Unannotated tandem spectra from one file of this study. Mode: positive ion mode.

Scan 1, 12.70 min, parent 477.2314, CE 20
mass: 189.9086, 212.8764, 301.0703, 301.1044, 337.8731, 364.0466, 378.0202, 390.3492, 456.3320, 477.2313
int: 19, 20, 33, 92, 19, 20, 19, 20, 20, 999

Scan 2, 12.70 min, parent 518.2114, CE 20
mass: 177.0546, 178.2274, 180.1023, 324.1710, 342.1815, 358.9693, 434.8033, 447.3703, 495.9901, 518.2130
int: 70, 88, 54, 325, 90, 53, 51, 51, 58, 999

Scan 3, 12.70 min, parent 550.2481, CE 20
mass: 136.0760, 223.1083, 239.1030, 251.1034, 312.1570, 326.1352, 429.2139, 447.2243, 457.2078, 475.2200
int: 999, 108, 205, 108, 107, 254, 305, 302, 216, 145

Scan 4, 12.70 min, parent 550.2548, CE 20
mass: 136.0760, 223.1084, 239.1031, 251.1035, 312.1562, 326.1364, 429.2138, 447.2244, 457.2090, 475.2202
int: 999, 116, 217, 150, 134, 188, 233, 283, 268, 95

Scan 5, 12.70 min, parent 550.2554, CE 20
mass: 136.0760, 205.0975, 223.1079, 239.1035, 312.1564, 326.1356, 429.2153, 447.2245, 457.2104, 475.2205
int: 999, 113, 148, 184, 124, 181, 208, 283, 213, 126

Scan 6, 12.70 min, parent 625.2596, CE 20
mass: 189.0549, 359.2069, 390.1538, 429.5115, 429.7182, 437.6971, 449.2285, 450.7356, 468.0453, 625.2602
int: 119, 64, 74, 59, 67, 61, 999, 60, 60, 858

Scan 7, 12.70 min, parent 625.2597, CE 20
mass: 114.0663, 189.0546, 202.1086, 231.0968, 365.0874, 390.1544, 449.2279, 598.2191, 600.3922, 625.2601
int: 41, 152, 40, 39, 56, 119, 999, 45, 38, 955

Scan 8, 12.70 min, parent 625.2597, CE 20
mass: 73.0880, 177.0547, 189.0543, 245.1064, 365.0870, 368.8027, 390.1553, 401.8850, 449.2280, 625.2606
int: 45, 68, 68, 45, 79, 48, 112, 45, 999, 947

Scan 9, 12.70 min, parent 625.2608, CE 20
mass: 61.0930, 65.9225, 189.0546, 377.7365, 390.1561, 437.3013, 449.2288, 465.2172, 466.2954, 625.2607
int: 32, 34, 59, 34, 98, 32, 999, 33, 39, 858

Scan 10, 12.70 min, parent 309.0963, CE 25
mass: 89.0599, 111.1016, 150.0913, 178.2260, 212.0896, 267.0433, 283.9081, 291.0863, 291.1206, 309.0962
int: 29, 30, 36, 70, 36, 102, 44, 35, 37, 999

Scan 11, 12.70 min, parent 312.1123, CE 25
mass: 203.0228, 213.0432, 225.0204, 231.0539, 243.0309, 246.0423, 249.0646, 266.1608, 306.9049, 312.1109
int: 59, 337, 61, 999, 76, 68, 231, 50, 49, 58

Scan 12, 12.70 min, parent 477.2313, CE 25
mass: 120.0256, 145.1255, 160.0356, 213.0907, 233.7922, 288.9715, 446.6677, 469.9576, 469.9980, 477.2314
int: 24, 23, 22, 23, 22, 23, 23, 25, 24, 999

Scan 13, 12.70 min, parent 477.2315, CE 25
mass: 68.9877, 178.2290, 203.8491, 213.0907, 301.0695, 301.1057, 301.1241, 302.1397, 323.1384, 477.2313
int: 16, 24, 16, 27, 28, 43, 20, 19, 15, 999

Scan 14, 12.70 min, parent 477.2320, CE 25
mass: 91.9414, 103.0659, 178.2146, 301.1064, 302.1035, 335.1333, 389.1055, 402.2217, 451.7459, 477.2313
int: 11, 11, 22, 22, 17, 12, 11, 11, 11, 999

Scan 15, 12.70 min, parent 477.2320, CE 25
mass: 139.9868, 159.9437, 179.2052, 257.9941, 289.6892, 301.1248, 383.1622, 477.2314
int: 18, 19, 10, 19, 18, 16, 19, 999

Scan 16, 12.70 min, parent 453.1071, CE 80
mass: 56.9649, 95.0492, 112.9912, 115.0065, 131.0016, 149.0122, 195.0686
int: 999, 32, 111, 37, 160, 86, 51

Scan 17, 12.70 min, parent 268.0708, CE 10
mass: 208.0314, 217.0369, 218.0627, 222.0470, 231.0525, 233.0502, 244.8860, 245.0245, 245.0682, 268.0710
int: 173, 208, 181, 419, 999, 134, 89, 154, 84, 828

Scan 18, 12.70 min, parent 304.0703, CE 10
mass: 187.0068, 196.0122, 205.0176, 232.0306, 241.0360, 250.0412, 259.0466, 262.9606, 262.9872, 280.9978
int: 196, 340, 159, 622, 584, 826, 129, 135, 999, 919

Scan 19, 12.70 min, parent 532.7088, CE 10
mass: 52.0748, 52.9650, 126.1053, 189.0485, 211.8336, 306.1686, 334.0196, 393.1990, 470.0916, 532.7079
int: 67, 60, 55, 55, 54, 55, 53, 57, 58, 999

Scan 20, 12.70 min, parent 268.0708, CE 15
mass: 172.0390, 185.0285, 208.0316, 217.0367, 218.0628, 222.0471, 231.0524, 233.0500, 245.0243, 268.0715
int: 123, 121, 257, 417, 222, 643, 999, 114, 166, 314

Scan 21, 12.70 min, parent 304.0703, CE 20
mass: 85.0272, 97.0272, 141.0172, 178.0015, 180.0353, 183.0021, 187.0068, 196.0121, 262.9871, 280.9978
int: 147, 155, 267, 197, 171, 152, 306, 229, 999, 959

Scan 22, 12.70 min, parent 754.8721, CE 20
mass: 70.0652, 203.1024, 254.1505, 268.1288, 300.1551, 301.1589, 424.2189, 454.2269, 521.2715, 551.2821
int: 190, 82, 59, 98, 999, 92, 316, 170, 138, 127

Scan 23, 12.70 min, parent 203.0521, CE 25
mass: 56.9641, 84.9592, 98.9749, 108.0566, 109.0644, 116.9856, 133.0645, 157.0333, 171.0308, 180.0362
int: 442, 369, 466, 489, 999, 294, 333, 440, 291, 439

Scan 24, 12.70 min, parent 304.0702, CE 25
mass: 85.0271, 97.0272, 141.0172, 180.0353, 183.0022, 187.0068, 232.9964, 257.9818, 262.9871, 280.9978
int: 208, 241, 386, 183, 170, 195, 175, 447, 999, 961

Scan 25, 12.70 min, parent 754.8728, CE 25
mass: 70.0652, 178.2251, 203.1025, 252.1339, 268.1289, 300.1551, 424.2182, 454.2288, 521.2693, 551.2815
int: 497, 101, 198, 76, 112, 999, 206, 93, 64, 110

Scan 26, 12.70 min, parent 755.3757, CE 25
mass: 70.0652, 158.0196, 203.1024, 252.1338, 300.1553, 301.1586, 424.2177, 454.2290, 521.2715, 551.2814
int: 422, 69, 256, 103, 999, 96, 146, 174, 89, 79

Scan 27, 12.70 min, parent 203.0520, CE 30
mass: 56.9640, 84.9590, 98.9747, 108.0564, 109.0642, 116.9854, 128.9855, 132.9691, 133.0643, 157.0331
int: 669, 475, 509, 549, 999, 325, 301, 309, 361, 368

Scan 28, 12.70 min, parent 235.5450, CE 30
mass: 121.0276, 122.0309, 194.0109, 208.0263, 226.0367, 234.0052
int: 999, 59, 38, 44, 35, 123

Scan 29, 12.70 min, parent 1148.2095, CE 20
mass: 178.2271, 216.0983, 273.1201, 279.1321, 286.1762, 337.2256, 344.1575, 365.2191, 440.2511, 441.2539
int: 123, 215, 167, 81, 211, 64, 235, 100, 999, 287

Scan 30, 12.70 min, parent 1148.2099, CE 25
mass: 188.1033, 216.0982, 273.1199, 286.1764, 337.2244, 343.1979, 344.1572, 365.2196, 440.2509, 441.2545
int: 95, 373, 181, 395, 134, 90, 193, 122, 999, 175

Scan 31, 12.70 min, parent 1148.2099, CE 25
mass: 188.1031, 216.0984, 273.1198, 286.1768, 337.2240, 343.1983, 344.1566, 365.2187, 440.2510, 441.2545
int: 92, 347, 190, 431, 102, 83, 164, 160, 999, 156

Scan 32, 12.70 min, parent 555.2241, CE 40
mass: 195.8957, 237.0801, 242.1803, 251.1076, 255.0908, 263.2944, 269.1179, 281.0704, 299.0804, 543.3914
int: 56, 554, 55, 88, 999, 55, 76, 211, 473, 55

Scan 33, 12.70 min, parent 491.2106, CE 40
mass: 70.0653, 86.0965, 173.1010, 177.0546, 178.0320, 179.0352, 253.2879, 433.2044, 461.2115, 491.2099
int: 30, 27, 28, 27, 50, 55, 30, 747, 30, 999

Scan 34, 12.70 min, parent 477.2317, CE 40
mass: 143.9189, 231.1480, 270.2112, 297.9894, 301.1552, 331.9299, 336.4066, 426.4344, 473.7483, 477.2314
int: 18, 18, 16, 22, 27, 18, 19, 17, 22, 999

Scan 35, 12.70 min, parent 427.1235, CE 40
mass: 85.0286, 101.0598, 137.0598, 178.2264, 179.0002, 187.1119, 251.1255, 251.1622, 269.0693, 352.8592
int: 57, 47, 999, 60, 51, 75, 118, 50, 102, 47

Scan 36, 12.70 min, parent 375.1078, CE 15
mass: 199.0364, 199.0755, 375.1065
int: 101, 999, 38

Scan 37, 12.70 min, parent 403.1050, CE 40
mass: 211.0048, 229.0153, 247.0261, 265.0364, 269.0010, 287.0111, 305.0217
int: 71, 175, 999, 32, 59, 180, 123

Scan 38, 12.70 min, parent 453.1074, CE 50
mass: 56.9649, 112.9912, 131.0016, 149.0123, 221.0492, 239.0591, 257.0697, 269.0333, 277.0749, 295.0854
int: 703, 328, 499, 227, 174, 999, 571, 352, 293, 318

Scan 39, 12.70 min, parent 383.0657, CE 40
mass: 98.9757, 144.9811, 158.9970, 162.9917, 170.9970, 179.0383, 186.9915, 197.0490, 221.0487, 249.0438
int: 132, 210, 172, 182, 164, 999, 132, 227, 305, 300

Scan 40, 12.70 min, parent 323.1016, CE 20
mass: 233.0698, 277.0962, 295.0857, 323.1033
int: 69, 999, 68, 48

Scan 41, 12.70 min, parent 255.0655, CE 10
mass: 255.0654, 255.1743
int: 999, 7

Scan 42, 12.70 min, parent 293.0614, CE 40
mass: 62.9820, 84.9598, 86.9821, 130.9718, 149.0238, 158.9668, 179.0300, 190.9935, 205.0085, 219.0248
int: 999, 75, 114, 47, 122, 520, 223, 203, 65, 293

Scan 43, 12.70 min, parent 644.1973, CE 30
mass: 248.0335, 292.0598, 307.0831, 336.0855, 337.0935, 380.1122, 381.1180, 425.1463, 468.1643, 469.1725
int: 133, 142, 120, 139, 198, 527, 127, 537, 265, 999

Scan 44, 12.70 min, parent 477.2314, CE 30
mass: 110.0168, 129.9351, 174.2172, 178.2254, 229.0734, 295.9943, 301.1547, 343.6935, 354.8260, 477.2312
int: 14, 13, 13, 24, 13, 14, 22, 14, 13, 999

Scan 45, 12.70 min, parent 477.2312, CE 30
mass: 86.0963, 173.0099, 301.0157, 301.1053, 301.1250, 301.1563, 392.9776, 407.4541, 441.8370, 477.2313
int: 27, 25, 26, 75, 26, 30, 24, 26, 25, 999

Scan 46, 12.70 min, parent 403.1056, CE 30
mass: 209.0810, 227.0662, 227.1258, 229.0158, 247.0266, 287.0115, 305.0232, 338.9232, 385.0956, 403.1032
int: 43, 82, 103, 171, 999, 89, 54, 53, 90, 45

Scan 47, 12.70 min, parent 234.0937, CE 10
mass: 161.0648, 183.0779, 196.0858, 203.0754, 205.0910, 212.0805, 234.0938
int: 10, 28, 6, 7, 42, 6, 999

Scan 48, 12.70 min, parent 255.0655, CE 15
mass: 168.0480, 255.0655
int: 5, 999

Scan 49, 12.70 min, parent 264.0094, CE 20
mass: 184.0526, 264.0094
int: 999, 148

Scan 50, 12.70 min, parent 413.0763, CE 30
mass: 211.0645, 229.0751, 237.0438, 255.0544, 273.0650
int: 146, 33, 197, 999, 220

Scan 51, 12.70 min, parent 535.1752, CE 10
mass: 359.1427, 535.1748
int: 10, 999

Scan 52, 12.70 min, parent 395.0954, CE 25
mass: 219.0630, 219.1007, 220.1083, 221.1118, 231.0542, 235.1556, 236.1593, 395.0963
int: 999, 101, 65, 34, 79, 50, 31, 34

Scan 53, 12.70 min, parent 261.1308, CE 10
mass: 219.8977, 220.9770, 237.9083, 255.9189, 261.1310
int: 15, 8, 46, 7, 999

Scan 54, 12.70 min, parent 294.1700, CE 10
mass: 85.0279, 231.0539, 235.0964, 249.0644, 252.9903, 253.0520, 254.0698, 271.0004, 276.0899, 294.1698
int: 12, 30, 67, 11, 40, 6, 19, 8, 11, 999

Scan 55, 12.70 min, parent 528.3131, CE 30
mass: 114.0662
int: 999

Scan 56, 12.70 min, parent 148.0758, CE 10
mass: 130.0081, 148.0758
int: 10, 999

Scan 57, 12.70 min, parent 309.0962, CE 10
mass: 89.0598, 133.0860, 285.9106, 291.1223, 294.9169, 309.0963
int: 12, 17, 10, 9, 5, 999

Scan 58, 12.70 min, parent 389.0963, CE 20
mass: 239.0327, 257.0433, 314.0645
int: 523, 70, 999

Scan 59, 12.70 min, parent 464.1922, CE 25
mass: 90.0916, 199.0756, 375.1080
int: 146, 999, 63

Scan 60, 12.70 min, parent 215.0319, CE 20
mass: 72.0809, 95.0853, 121.0276, 122.0308, 150.0061, 151.0741, 169.0747
int: 737, 37, 999, 50, 67, 47, 53

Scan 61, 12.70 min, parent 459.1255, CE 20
mass: 182.0480, 208.0271, 314.0890, 327.0843
int: 277, 607, 34, 999

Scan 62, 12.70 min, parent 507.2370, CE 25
mass: 60.0802, 114.0654, 165.0905, 183.1011, 201.1116, 267.1220, 285.1329, 332.1654, 342.1365, 507.2369
int: 90, 76, 107, 195, 67, 136, 382, 118, 71, 999

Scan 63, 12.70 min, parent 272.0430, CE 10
mass: 174.9901, 231.0164, 231.0543, 248.9007, 249.0270, 267.0374, 272.0430
int: 48, 93, 47, 67, 999, 129, 516

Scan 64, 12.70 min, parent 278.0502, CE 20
mass: 116.9664, 211.0444, 225.1123, 237.0237, 243.1226, 255.0342, 278.0489
int: 89, 80, 33, 347, 31, 999, 62

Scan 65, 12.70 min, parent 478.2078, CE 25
mass: 213.0912
int: 999

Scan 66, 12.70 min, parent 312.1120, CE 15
mass: 213.0431, 225.0210, 231.0540, 248.8999, 249.0645, 271.0252, 288.9275, 289.0328, 306.9053, 312.1105
int: 136, 51, 654, 75, 163, 102, 68, 104, 51, 999

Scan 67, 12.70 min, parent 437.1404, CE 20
mass: 261.1100, 437.1454
int: 999, 136

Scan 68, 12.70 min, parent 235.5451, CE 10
mass: 121.0276, 122.0309, 234.0052
int: 999, 58, 78

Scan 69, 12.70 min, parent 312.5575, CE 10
mass: 121.0276, 122.0310, 196.0589, 197.0623, 234.0054, 252.0158, 270.0263, 309.0367
int: 999, 55, 464, 34, 113, 195, 117, 74

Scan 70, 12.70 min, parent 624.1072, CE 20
mass: 234.0050, 252.0157, 270.0262, 291.0262, 309.0369, 354.0254, 372.0360, 429.0570
int: 62, 174, 131, 44, 95, 134, 359, 999

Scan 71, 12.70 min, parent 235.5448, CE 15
mass: 121.0276, 122.0309, 234.0053
int: 999, 56, 79

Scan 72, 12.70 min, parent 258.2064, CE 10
mass: 178.2261, 217.0028, 217.0367, 235.0267, 235.0470, 235.0755, 240.1955, 253.0574, 258.2063
int: 7, 9, 13, 10, 73, 30, 20, 16, 999

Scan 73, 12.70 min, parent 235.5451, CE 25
mass: 121.0276, 122.0310, 234.0052
int: 999, 57, 81

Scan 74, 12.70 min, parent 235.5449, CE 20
mass: 121.0276, 122.0310, 234.0052
int: 999, 55, 77

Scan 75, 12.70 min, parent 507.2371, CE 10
mass: 137.0591, 489.2900, 507.2369
int: 13, 14, 999

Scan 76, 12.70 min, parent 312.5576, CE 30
mass: 121.0276, 122.0310, 194.0109, 196.0589, 208.0265, 213.0054, 234.0054, 252.0158, 270.0263
int: 999, 50, 53, 106, 31, 31, 185, 235, 121

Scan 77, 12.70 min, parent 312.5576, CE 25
mass: 121.0276, 122.0310, 196.0589, 234.0054, 252.0158, 270.0263, 309.0369
int: 999, 53, 199, 169, 223, 135, 52

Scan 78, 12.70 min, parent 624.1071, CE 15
mass: 252.0157, 372.0362, 429.0572
int: 37, 57, 999

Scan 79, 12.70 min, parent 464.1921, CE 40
mass: 90.0916, 199.0756
int: 83, 999

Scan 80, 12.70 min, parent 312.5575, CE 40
mass: 121.0276, 122.0309, 176.0004, 194.0109, 208.0264, 213.0053, 226.0368, 234.0053, 252.0158, 270.0262
int: 999, 53, 41, 127, 64, 35, 52, 136, 186, 81

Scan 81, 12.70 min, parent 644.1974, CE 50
mass: 178.9992, 205.0150, 222.0177, 248.0333, 249.0412, 292.0595, 293.0675, 307.0831, 337.0938, 381.1202
int: 229, 611, 250, 358, 999, 344, 583, 258, 668, 397

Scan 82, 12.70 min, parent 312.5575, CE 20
mass: 121.0276, 122.0309, 196.0588, 234.0053, 252.0157, 270.0262, 309.0368
int: 999, 52, 367, 146, 200, 114, 74

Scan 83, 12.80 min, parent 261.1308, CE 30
mass: 56.9641, 84.9591, 120.0802, 157.8970, 175.9076, 193.9182, 219.8976, 237.9082, 255.9188, 261.1308
int: 11, 15, 9, 12, 29, 9, 12, 50, 6, 999

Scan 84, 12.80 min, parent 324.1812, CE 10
mass: 301.0966, 324.1811
int: 9, 999

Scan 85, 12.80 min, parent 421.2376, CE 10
mass: 52.9465, 102.0322, 178.2275, 221.0186, 227.1277, 231.1933, 239.1488, 245.1539, 403.1174, 421.2372
int: 7, 8, 25, 8, 14, 7, 10, 9, 10, 999

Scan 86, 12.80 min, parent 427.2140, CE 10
mass: 426.2032, 427.2140
int: 7, 999

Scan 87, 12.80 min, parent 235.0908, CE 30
mass: 57.0702, 125.0250, 138.0329, 147.0382, 160.0459, 160.9900, 179.0007, 179.1072, 205.0163, 231.0321
int: 114, 105, 999, 304, 192, 111, 232, 180, 483, 88

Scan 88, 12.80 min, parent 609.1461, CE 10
mass: 83.0433, 85.9470, 117.1266, 171.1612, 321.1513, 344.0085, 383.3358, 447.0927, 532.4413, 609.1458
int: 20, 21, 21, 19, 19, 21, 20, 460, 22, 999

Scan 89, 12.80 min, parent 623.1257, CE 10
mass: 67.9765, 92.9021, 108.1289, 125.9846, 178.2240, 414.7799, 447.0909, 579.3460, 602.2153, 623.1237
int: 15, 14, 15, 14, 23, 15, 146, 15, 14, 999

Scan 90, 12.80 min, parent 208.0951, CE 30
mass: 84.9596, 101.0594, 102.9699, 108.0439, 120.0801, 122.0592, 125.9854, 143.9957, 167.0550
int: 999, 50, 128, 81, 31, 31, 131, 108, 182

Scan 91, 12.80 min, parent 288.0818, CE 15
mass: 159.0404, 213.0528, 247.0901, 270.0713, 288.0817
int: 16, 24, 12, 12, 999

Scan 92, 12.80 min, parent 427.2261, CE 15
mass: 225.1078, 251.1229
int: 999, 32

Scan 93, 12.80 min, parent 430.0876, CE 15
mass: 99.0550, 156.0100, 254.0573
int: 88, 105, 999

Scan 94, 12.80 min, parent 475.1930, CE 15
mass: 61.0396, 136.0758, 151.0755, 157.1011, 175.1120, 203.1067, 221.1175, 239.1278, 299.0891, 299.1603
int: 81, 218, 34, 39, 46, 999, 136, 39, 46, 81

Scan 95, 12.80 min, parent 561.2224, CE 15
mass: 178.2264, 367.1949, 385.1896, 387.1331, 389.0757, 561.2236
int: 65, 45, 999, 310, 80, 112

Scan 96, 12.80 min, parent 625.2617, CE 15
mass: 68.9757, 123.1462, 144.0384, 357.4211, 449.2279, 460.8084, 500.8910, 505.0644, 613.2624, 625.2603
int: 21, 21, 22, 22, 235, 21, 21, 25, 21, 999

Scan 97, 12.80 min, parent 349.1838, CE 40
mass: 146.0601, 349.1836
int: 6, 999

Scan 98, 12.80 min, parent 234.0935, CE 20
mass: 139.0518, 152.0596, 161.0649, 174.0727, 181.0623, 183.0780, 196.0859, 205.0911, 212.0806, 234.0935
int: 192, 139, 559, 218, 128, 854, 136, 999, 131, 444

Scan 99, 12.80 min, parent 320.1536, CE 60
mass: 56.9648, 58.9950, 67.0543, 77.0058, 84.9597, 91.0542, 93.0700, 105.0700, 114.0661, 156.0114
int: 104, 105, 34, 999, 57, 34, 40, 67, 42, 43

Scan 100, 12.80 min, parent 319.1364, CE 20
mass: 85.0280, 159.0645, 208.0422, 239.0225, 240.0242, 240.0607, 255.0306, 261.1306, 273.0418, 319.1362
int: 24, 14, 22, 38, 28, 22, 16, 26, 20, 999

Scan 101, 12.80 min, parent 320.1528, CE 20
mass: 77.0058, 94.0323, 114.0661, 156.0658, 256.9090, 257.0741, 274.2246, 279.0530, 297.0891, 303.0790
int: 577, 999, 60, 42, 48, 122, 48, 48, 85, 47

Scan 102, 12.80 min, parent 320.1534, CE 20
mass: 77.0058, 94.0323, 114.0660, 178.2260, 256.2148, 257.0744, 275.1215, 284.1299, 297.0884, 302.2192
int: 683, 999, 83, 49, 38, 173, 81, 48, 67, 38

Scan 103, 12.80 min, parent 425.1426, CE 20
mass: 61.8901, 68.0147, 95.9579, 121.9608, 189.9819, 229.2876, 249.0748, 249.1105, 249.1475, 425.1429
int: 31, 32, 32, 34, 31, 32, 54, 999, 36, 895

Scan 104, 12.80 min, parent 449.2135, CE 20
mass: 126.0550, 178.2247, 194.1177, 195.1382, 213.1489, 238.1078, 273.0742, 373.1647, 406.1442, 421.1389
int: 37, 176, 147, 999, 490, 47, 69, 44, 36, 60

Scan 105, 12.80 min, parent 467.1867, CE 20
mass: 60.9747, 142.0681, 145.0425, 178.2260, 215.9079, 231.0354, 291.0861, 328.8876, 335.1437, 467.1890
int: 23, 25, 26, 57, 26, 24, 25, 26, 27, 999

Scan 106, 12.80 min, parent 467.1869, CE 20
mass: 291.0869, 291.1227, 291.1585, 291.2069, 309.1012, 380.4642, 384.9690, 439.8459, 463.0365, 467.1868
int: 26, 27, 22, 33, 18, 12, 12, 21, 12, 999

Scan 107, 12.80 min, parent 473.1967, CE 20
mass: 53.0303, 85.9458, 116.1201, 118.0253, 178.2260, 199.7673, 200.0333, 297.1677, 440.4257, 473.1982
int: 20, 15, 20, 17, 76, 19, 18, 48, 19, 999

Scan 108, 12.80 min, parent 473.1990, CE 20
mass: 58.9042, 208.0143, 235.8180, 253.0660, 265.2339, 297.1670, 300.8962, 401.0376, 425.3430, 473.1979
int: 14, 18, 14, 14, 14, 27, 15, 13, 14, 999

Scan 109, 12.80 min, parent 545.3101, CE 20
mass: 117.0852
int: 999

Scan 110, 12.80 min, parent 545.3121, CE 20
mass: 117.0852
int: 999

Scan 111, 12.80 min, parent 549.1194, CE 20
mass: 89.0724, 96.8840, 170.8809, 223.9464, 251.8604, 373.0895, 374.7876, 449.1615, 533.2938, 549.1198
int: 36, 34, 35, 34, 40, 999, 33, 36, 35, 46

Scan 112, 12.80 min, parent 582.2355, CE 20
mass: 166.0863, 187.1079, 203.0666, 215.1025, 371.1559, 380.1812, 389.1670, 399.1514, 417.1618, 582.2411
int: 65, 194, 52, 307, 261, 220, 684, 389, 999, 190

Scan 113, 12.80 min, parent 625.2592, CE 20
mass: 69.9679, 189.0547, 365.0869, 370.4396, 390.1551, 418.8515, 449.2288, 513.1895, 623.2104, 625.2604
int: 70, 109, 71, 66, 88, 61, 999, 68, 65, 841

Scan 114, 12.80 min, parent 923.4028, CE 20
mass: 473.1973
int: 999

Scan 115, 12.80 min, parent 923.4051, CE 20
mass: 178.2263, 473.1973
int: 32, 999

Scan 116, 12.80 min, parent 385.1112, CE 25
mass: 199.0216, 209.0788, 209.1154, 209.1287
int: 31, 999, 127, 38

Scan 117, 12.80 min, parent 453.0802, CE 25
mass: 178.2267, 277.0476, 277.1051, 277.1422, 328.2128, 453.0807
int: 88, 999, 36, 62, 34, 98

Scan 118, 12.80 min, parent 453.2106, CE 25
mass: 236.9477, 251.9743, 254.7721, 259.0963, 265.9308, 277.0738, 277.1061, 277.1416, 403.7083, 453.2104
int: 11, 10, 11, 10, 11, 10, 21, 28, 10, 999

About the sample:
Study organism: Homo sapiens
Project: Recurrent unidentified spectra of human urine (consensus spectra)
